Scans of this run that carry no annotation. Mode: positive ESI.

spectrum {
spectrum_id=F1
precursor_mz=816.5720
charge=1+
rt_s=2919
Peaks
(184.0688,14)
(390.4683,7)
(516.5049,4)
(534.5640,5)
(562.5092,4)
(631.8264,100)
(632.7703,4)
(633.6758,5)
(798.6334,19)
(799.7906,16)
}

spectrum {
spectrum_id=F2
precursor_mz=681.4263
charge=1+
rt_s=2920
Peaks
(184.0730,67)
(185.0766,27)
(186.0773,27)
(513.2391,100)
(535.2956,24)
(537.2750,26)
(569.3018,83)
(591.3589,25)
(625.3627,23)
(647.4214,15)
}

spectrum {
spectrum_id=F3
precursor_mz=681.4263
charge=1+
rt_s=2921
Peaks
(184.1743,4)
(185.1285,2)
(569.5521,16)
(591.6754,3)
(625.5567,100)
(626.2657,7)
(647.6737,12)
}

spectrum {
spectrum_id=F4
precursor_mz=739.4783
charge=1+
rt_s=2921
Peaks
(184.0730,100)
(185.0767,16)
(186.0780,6)
(227.2007,8)
(228.2037,6)
(255.2316,5)
(256.2361,6)
(257.2379,4)
(390.4095,3)
(488.3867,3)
}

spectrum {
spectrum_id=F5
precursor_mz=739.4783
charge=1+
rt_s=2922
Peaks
(184.0660,92)
(257.2909,36)
(377.4257,30)
(599.7218,65)
(608.8463,34)
(680.6897,55)
(681.7712,72)
(721.7307,41)
(722.7903,100)
(723.7081,23)
}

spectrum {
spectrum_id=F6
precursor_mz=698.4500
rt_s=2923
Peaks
(362.3840,24)
(388.4264,8)
(476.3898,3)
(603.2922,3)
(638.6260,18)
(639.6235,16)
(668.3428,4)
(680.9438,16)
(681.6519,100)
(689.5891,5)
}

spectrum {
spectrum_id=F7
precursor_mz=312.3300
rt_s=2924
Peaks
(137.1649,9)
(153.1376,17)
(179.2012,15)
(180.0912,8)
(200.2408,19)
(243.9213,7)
(257.2161,9)
(271.7536,12)
(284.7089,33)
(294.3178,100)
}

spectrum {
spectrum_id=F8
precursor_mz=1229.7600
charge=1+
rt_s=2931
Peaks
(709.3405,35)
(735.4501,38)
(847.3152,32)
(875.4413,28)
(939.3661,40)
(973.6169,34)
(1147.4731,38)
(1175.9620,52)
(1212.1631,100)
(1227.5530,34)
}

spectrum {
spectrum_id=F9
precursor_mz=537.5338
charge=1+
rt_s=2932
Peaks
(149.0444,57)
(167.0546,23)
(281.0499,41)
(282.0507,39)
(299.0607,80)
(300.0617,100)
(345.9778,16)
(416.0355,49)
(419.8541,15)
(478.8639,16)
}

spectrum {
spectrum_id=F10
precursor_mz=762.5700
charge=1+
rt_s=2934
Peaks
(184.0727,100)
(185.0764,13)
(186.0767,4)
(460.3049,2)
(576.5054,2)
(577.5078,11)
}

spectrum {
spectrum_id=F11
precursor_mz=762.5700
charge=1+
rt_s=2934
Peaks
(184.1356,11)
(185.0898,3)
(575.7548,12)
(576.7158,16)
(577.7008,100)
(578.3090,8)
(621.8197,9)
(704.7798,25)
(744.9761,4)
}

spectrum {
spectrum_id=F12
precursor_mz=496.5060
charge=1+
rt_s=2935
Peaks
(95.0852,9)
(97.1012,13)
(109.1008,11)
(123.1164,20)
(140.1431,8)
(184.0731,13)
(268.2960,8)
(440.2068,13)
(478.4575,11)
(496.5014,100)
}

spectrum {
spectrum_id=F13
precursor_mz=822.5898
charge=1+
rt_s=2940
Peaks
(290.2026,21)
(458.4530,15)
(459.3990,91)
(460.3681,66)
(483.4191,100)
(484.4551,93)
(704.7700,17)
(705.6949,82)
(804.8114,80)
(805.7972,20)
}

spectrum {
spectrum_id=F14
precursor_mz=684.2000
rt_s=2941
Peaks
(134.9814,62)
(184.0730,59)
(221.0838,34)
(225.0423,29)
(341.0171,47)
(355.0691,82)
(359.0278,100)
(429.0881,80)
(549.4858,33)
(571.4689,50)
}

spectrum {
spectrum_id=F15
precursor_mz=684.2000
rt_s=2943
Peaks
(341.1386,16)
(355.1703,20)
(429.2280,100)
(503.7125,10)
(543.6694,7)
(552.8732,9)
(571.6688,72)
(572.6351,36)
(666.8864,12)
(667.6625,12)
}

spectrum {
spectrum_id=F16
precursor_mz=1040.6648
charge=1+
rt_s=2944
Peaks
(518.6898,4)
(536.7562,23)
(554.7155,6)
(860.9899,14)
(878.8920,9)
(1022.9883,100)
}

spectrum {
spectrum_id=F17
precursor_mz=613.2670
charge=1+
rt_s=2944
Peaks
(340.1616,17)
(358.2941,3)
(594.7228,5)
(596.3658,100)
}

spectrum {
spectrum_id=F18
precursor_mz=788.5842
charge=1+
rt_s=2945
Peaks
(184.0789,26)
(601.8024,11)
(602.8879,13)
(603.7419,100)
(729.9069,3)
(730.7632,59)
(731.4801,4)
(770.6797,5)
(771.7529,2)
}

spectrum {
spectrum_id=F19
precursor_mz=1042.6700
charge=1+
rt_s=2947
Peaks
(536.7926,7)
(537.7126,8)
(538.7208,10)
(555.5872,6)
(718.6219,4)
(860.8466,4)
(862.9240,8)
(951.9702,9)
(1024.3441,12)
(1025.0455,100)
}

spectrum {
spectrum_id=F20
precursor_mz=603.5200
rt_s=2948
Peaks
(217.2651,18)
(346.4057,100)
(511.8038,19)
(528.7730,16)
(529.7453,29)
(545.6672,22)
(547.7200,19)
(584.9438,19)
(585.7385,61)
(586.7194,19)
}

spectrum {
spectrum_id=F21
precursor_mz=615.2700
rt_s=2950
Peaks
(238.1518,3)
(340.1501,6)
(341.1761,3)
(342.2695,12)
(426.7555,2)
(503.1312,2)
(503.8668,2)
(516.7370,3)
(597.8022,30)
(598.4918,100)
}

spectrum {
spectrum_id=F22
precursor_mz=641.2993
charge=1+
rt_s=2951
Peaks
(516.7625,13)
(524.8169,13)
(529.5497,9)
(543.5533,10)
(583.6677,10)
(585.6205,100)
(596.5087,21)
(622.8466,30)
(623.6938,61)
(624.5604,27)
}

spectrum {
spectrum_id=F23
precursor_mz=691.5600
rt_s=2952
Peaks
(184.1702,100)
(185.1576,33)
(186.1889,16)
(673.0283,3)
(673.9066,18)
}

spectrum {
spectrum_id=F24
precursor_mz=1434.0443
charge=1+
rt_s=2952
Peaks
(704.7318,94)
(705.5432,3)
(718.8104,15)
(730.1097,4)
(730.7549,100)
(731.5630,3)
(744.7679,12)
(887.8768,6)
(913.9397,4)
(1375.3995,5)
}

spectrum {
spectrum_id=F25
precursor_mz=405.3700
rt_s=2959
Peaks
(293.3091,100)
(294.0758,10)
(387.4560,7)
}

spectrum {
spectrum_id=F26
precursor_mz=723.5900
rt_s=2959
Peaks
(184.0727,100)
(185.0764,27)
(186.0773,12)
(540.4743,8)
(664.4637,9)
}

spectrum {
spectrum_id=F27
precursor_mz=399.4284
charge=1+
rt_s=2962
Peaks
(128.0752,5)
(199.1451,7)
(299.2523,100)
(300.3362,4)
(328.3896,5)
(329.3870,5)
(355.1653,42)
(356.1369,4)
(367.6996,5)
(380.6631,7)
}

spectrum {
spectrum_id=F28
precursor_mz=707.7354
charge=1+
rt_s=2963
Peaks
(124.9993,2)
(184.0728,100)
(185.0765,10)
(186.0772,10)
(187.0804,3)
}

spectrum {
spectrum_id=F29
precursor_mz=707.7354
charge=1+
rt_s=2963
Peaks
(184.0982,100)
(185.0628,19)
(186.1878,11)
(356.2315,30)
(551.8162,9)
(567.7466,9)
(652.7152,21)
(663.6375,27)
(690.7731,72)
(691.7860,12)
}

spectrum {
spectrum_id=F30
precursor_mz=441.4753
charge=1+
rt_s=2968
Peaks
(156.1820,35)
(235.2464,52)
(289.2964,15)
(302.3376,34)
(303.2275,100)
(315.3245,34)
(357.4236,38)
(383.6854,20)
(385.4610,21)
(409.7171,17)
}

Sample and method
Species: Homo sapiens
MS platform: LTQ Orbitrap Velos
Study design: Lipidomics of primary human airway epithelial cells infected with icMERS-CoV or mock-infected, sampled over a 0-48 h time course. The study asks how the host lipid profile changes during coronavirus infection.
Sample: material: primary human airway epithelial cells; treatment: icMERS-CoV infection; time: 36 h; method: lipidomics LC-MS/MS positive mode, HSS T3 column, LTQ Orbitrap Velos
Title: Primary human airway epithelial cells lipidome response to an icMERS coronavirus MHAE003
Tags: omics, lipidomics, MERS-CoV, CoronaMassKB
